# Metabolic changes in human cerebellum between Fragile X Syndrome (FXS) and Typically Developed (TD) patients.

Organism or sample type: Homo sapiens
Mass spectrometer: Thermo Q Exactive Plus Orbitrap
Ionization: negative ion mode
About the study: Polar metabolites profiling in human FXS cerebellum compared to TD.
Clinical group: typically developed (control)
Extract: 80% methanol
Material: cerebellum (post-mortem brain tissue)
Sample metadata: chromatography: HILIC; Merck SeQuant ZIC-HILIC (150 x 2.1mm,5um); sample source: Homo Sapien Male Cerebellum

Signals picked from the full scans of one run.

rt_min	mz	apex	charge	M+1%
3.43	301.050	2.5e4	-	-
3.43	143.034	2.4e4	-	-
3.45	121.028	1.9e5	-	-
3.45	131.035	1.7e5	-	-
3.45	146.027	9.7e4	-	-
3.45	172.062	8.2e4	-	-
3.45	202.073	6.5e4	-	-
3.45	213.089	6.2e4	-	-
3.45	225.089	6.2e4	-	-
3.45	160.051	5.9e4	-	-
3.45	216.089	5.3e4	-	-
3.45	184.062	5.0e4	-	-
3.45	113.034	4.7e4	-	-
3.45	116.024	4.6e4	-	-
3.45	228.089	4.3e4	-	-
3.45	239.105	3.7e4	-	-
3.45	229.084	3.1e4	-	-
3.45	243.100	3.1e4	-	-
3.45	237.090	3.0e4	-	-
3.45	230.104	3.0e4	-	-
3.45	176.082	2.9e4	-	-
3.45	241.084	2.8e4	-	-
3.45	160.062	2.7e4	-	-
3.45	227.104	2.6e4	-	-
3.45	200.057	2.6e4	-	-
3.45	257.116	2.6e4	-	-
3.45	132.019	2.5e4	-	-
3.48	110.975	2.5e4	-	-
3.50	394.056	2.6e4	-	-
3.53	133.991	2.1e5	-	-
3.55	84.008	1.7e5	-	-
3.55	183.967	4.3e4	-	-
3.55	220.147	3.3e4	-	-
3.55	139.075	2.8e4	-	-
3.55	200.173	2.6e4	-	-
3.55	213.149	2.5e4	-	-
3.58	87.044	2.2e5	-	-
3.58	91.021	2.0e5	-	-
3.58	147.027	2.8e4	-	-
3.60	101.060	1.8e5	-	-
